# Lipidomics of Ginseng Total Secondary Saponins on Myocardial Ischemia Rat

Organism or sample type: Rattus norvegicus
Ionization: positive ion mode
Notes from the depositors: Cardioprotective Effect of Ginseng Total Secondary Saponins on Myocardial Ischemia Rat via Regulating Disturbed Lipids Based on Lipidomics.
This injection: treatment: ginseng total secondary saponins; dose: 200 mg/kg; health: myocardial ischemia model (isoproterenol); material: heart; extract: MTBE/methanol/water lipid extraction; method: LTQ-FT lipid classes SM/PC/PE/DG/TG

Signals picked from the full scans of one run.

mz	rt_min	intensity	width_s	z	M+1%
603.292	7.07	7.1e3	10	-	-
570.282	7.12	3.2e4	6	1	34
522.283	7.12	1.4e4	5	-	-
927.661	7.12	6.8e3	21	-	-
592.264	7.14	7.0e3	6	-	-
452.277	7.17	6.8e3	6	-	-
546.282	7.18	2.8e4	6	1	31
568.265	7.18	5.8e3	6	-	-
494.324	7.27	3.8e4	7	1	26
482.324	7.28	6.0e3	9	-	-
478.322	7.30	1.7e4	5	1	34
664.345	7.30	7.3e3	5	-	-
690.248	7.32	2.2e4	11	-	-
531.269	7.32	7.9e3	4	-	-
526.314	7.34	2.4e4	6	1	26
509.287	7.34	1.5e4	6	-	-
630.192	7.37	2.2e4	8	1	33
590.321	7.38	9.5e4	6	-	-
568.339	7.43	1.1e6	6	1	31
542.322	7.43	1.5e5	6	1	19
520.340	7.44	1.9e6	5	1	27
566.321	7.44	1.1e5	6	-	-
1063.673	7.46	1.7e5	4	1	53
544.339	7.47	4.7e6	7	1	27
1069.625	7.47	3.9e5	5	1	57
1087.674	7.47	2.0e5	5	1	50
526.293	7.52	2.0e6	7	1	27
1051.578	7.52	3.8e5	5	1	62
548.274	7.52	6.0e4	6	-	-
544.317	7.52	3.6e4	6	-	-
1027.578	7.53	4.4e5	4	1	53
478.293	7.53	1.8e5	5	-	-
1045.625	7.53	1.6e5	7	1	62
979.578	7.55	1.1e5	4	-	-
504.299	7.55	7.1e4	6	-	-
502.272	7.55	2.5e4	8	-	-
502.293	7.59	2.0e6	7	1	28
1003.578	7.59	9.0e5	5	1	52
503.283	7.59	4.0e4	4	-	-
1021.625	7.61	8.0e4	7	1	63
520.340	7.62	6.8e5	5	1	23
548.275	7.67	4.1e4	4	-	-
566.322	7.67	3.4e4	5	-	-
570.355	7.68	2.4e5	6	1	38
524.275	7.73	1.2e5	5	-	-
478.293	7.73	1.0e5	6	-	-
502.280	7.73	4.7e4	5	-	-
980.582	7.73	3.4e4	5	-	-
1029.594	7.76	1.0e5	7	1	61
528.308	7.78	7.9e5	6	1	31
524.298	7.78	1.1e4	6	-	-
550.290	7.79	6.8e4	9	1	37
1055.609	7.79	6.4e4	5	1	55
1023.641	7.79	5.1e4	5	1	44
997.624	7.79	2.7e4	5	-	-
496.340	7.82	7.5e5	7	1	25
518.322	7.84	8.1e4	6	-	-
546.355	7.85	1.3e5	6	1	24
490.293	7.87	3.2e4	5	-	-
571.359	7.87	2.4e4	5	-	-
466.293	7.87	2.2e4	6	-	-
454.293	7.88	6.8e4	6	-	-
502.313	7.88	9.8e3	6	-	-
504.308	7.95	4.4e4	7	-	-
814.576	7.96	2.5e4	11	-	-
496.339	7.99	2.1e6	7	1	24
518.322	7.99	2.5e5	6	1	29
570.355	7.99	1.0e5	5	1	33
526.293	7.99	3.3e4	21	-	-
528.329	7.99	3.3e4	5	-	-
1013.655	8.01	3.6e4	5	1	44
991.672	8.02	8.9e4	5	1	48
496.362	8.02	1.2e4	6	-	-
496.359	8.02	1.2e4	5	-	-
496.299	8.04	7.8e3	5	-	-
1017.688	8.05	2.6e4	5	1	68
496.291	8.05	1.0e4	5	-	-
496.314	8.05	9.7e3	7	-	-
496.308	8.05	9.6e3	6	-	-
949.625	8.07	3.3e4	4	-	-
1023.641	8.07	3.0e4	5	-	-
522.341	8.07	2.7e4	5	-	-
527.296	8.07	9.5e3	9	-	-
528.308	8.08	5.1e5	6	1	27
550.290	8.08	5.1e4	6	-	-
522.372	8.08	8.6e3	8	-	-
522.301	8.08	7.6e3	6	-	-
981.594	8.10	4.7e4	5	1	54
907.579	8.10	3.0e4	5	-	-
522.355	8.11	1.6e6	6	1	28
454.293	8.11	3.3e5	6	1	22
544.337	8.11	1.3e5	8	-	-
975.641	8.11	6.4e4	5	1	61
476.275	8.11	4.7e4	6	-	-
528.295	8.11	1.7e4	6	-	-
548.352	8.11	1.6e4	6	-	-
480.298	8.19	6.3e3	9	-	-
480.308	8.22	1.9e5	7	1	24
554.324	8.22	4.2e4	5	-	-
792.595	8.22	1.6e4	9	-	-
425.214	8.22	1.5e4	7	-	-
503.294	8.24	9.3e3	7	-	-
594.353	8.27	2.2e4	6	-	-
572.371	8.29	2.2e5	6	1	28
442.293	8.29	3.8e4	6	-	-
524.362	8.29	2.1e4	6	-	-
425.266	8.29	2.0e4	6	-	-
702.497	8.29	9.6e3	8	-	-
545.341	8.30	2.2e4	8	-	-
572.351	8.36	6.9e3	9	-	-
530.324	8.38	8.4e5	6	1	27
552.306	8.38	8.8e4	7	1	33
1059.641	8.38	8.1e4	5	1	58
1051.671	8.38	1.5e4	6	-	-
548.371	8.39	5.0e4	4	-	-
1009.625	8.39	4.3e4	5	1	50
482.360	8.39	3.0e4	6	-	-
574.288	8.39	2.4e4	6	-	-
480.308	8.42	1.5e5	6	1	26
502.290	8.42	2.2e4	7	-	-
403.233	8.44	1.3e5	6	1	23
425.215	8.44	1.0e5	6	-	-
526.292	8.44	1.9e4	12	-	-
528.308	8.44	7.3e3	19	-	-
827.439	8.45	8.4e4	7	1	41
420.259	8.45	1.9e4	7	-	-
506.324	8.49	1.7e4	5	-	-
532.332	8.52	1.2e4	7	-	-
713.248	8.52	1.1e4	27	-	-
685.234	8.55	1.0e4	20	-	-
510.355	8.56	5.8e4	6	1	30
644.207	8.56	5.8e4	35	-	-
712.195	8.56	4.4e4	23	1	44
704.265	8.58	4.3e4	28	-	-
618.361	8.60	8.8e4	7	1	38
601.334	8.60	7.7e4	7	1	27
623.316	8.60	4.2e4	8	1	34
583.324	8.60	2.2e4	6	-	-
679.511	8.60	1.8e4	26	-	-
548.371	8.60	1.7e4	5	-	-
645.297	8.60	1.0e4	8	-	-
544.339	8.61	1.4e4	11	-	-
645.211	8.63	2.4e4	27	-	-
705.268	8.64	1.8e4	33	-	-
508.376	8.64	1.6e4	6	-	-
468.308	8.66	2.4e4	8	-	-
548.296	8.69	1.3e4	4	-	-
927.661	8.69	9.2e3	8	-	-
526.314	8.71	8.1e4	8	1	28
701.493	8.72	2.6e4	37	1	41
646.215	8.72	6.0e3	18	-	-
712.245	8.74	2.5e4	25	-	-
466.330	8.77	6.6e3	5	-	-
556.339	8.79	3.0e4	6	1	29
502.293	8.79	1.6e4	35	-	-
814.577	8.90	3.1e4	38	1	47
513.318	8.92	1.1e4	6	-	-
809.622	8.93	8.4e3	16	-	-
532.340	9.03	2.8e4	5	-	-
696.538	9.05	9.7e3	4	-	-
524.371	9.06	3.9e6	7	1	26
546.353	9.06	3.8e5	8	1	29
550.368	9.06	2.1e4	6	-	-
614.339	9.06	2.1e4	8	-	-
1047.735	9.09	2.0e5	5	1	51
524.357	9.09	7.0e4	6	1	37
524.393	9.09	2.0e4	6	1	52
524.337	9.09	1.4e4	10	-	-
524.325	9.09	1.1e4	7	-	-
524.330	9.09	9.9e3	6	-	-
546.338	9.09	6.9e3	7	-	-
1069.718	9.11	4.7e4	6	-	-
524.414	9.11	1.3e4	6	-	-
1005.688	9.15	9.5e4	5	1	72
482.324	9.17	8.9e5	8	1	25
504.306	9.17	1.0e5	9	-	-
963.641	9.18	2.1e5	5	1	58
985.622	9.18	3.2e4	5	-	-
558.355	9.20	2.4e4	6	-	-
505.309	9.23	2.6e4	8	-	-
526.288	9.23	2.2e4	8	-	-
934.614	9.26	2.7e4	5	1	42
453.297	9.27	5.8e4	7	1	28
550.387	9.27	2.6e4	7	1	32
435.287	9.27	1.2e4	5	-	-
470.324	9.29	7.3e4	7	1	22
475.279	9.29	2.8e4	7	-	-
497.261	9.29	1.1e4	5	-	-
504.306	9.34	1.6e4	4	-	-
712.195	9.34	1.1e4	12	-	-
645.210	9.35	6.5e3	12	-	-
442.389	9.50	1.4e4	7	-	-
425.214	9.52	3.2e4	26	-	-
426.218	9.57	5.9e3	10	-	-
538.387	9.58	3.2e4	5	1	24
403.233	9.58	2.0e4	13	-	-
496.340	9.67	1.4e4	16	-	-
927.661	9.76	1.3e4	9	1	66
680.515	9.76	1.0e4	29	-	-
793.598	9.76	7.6e3	30	-	-
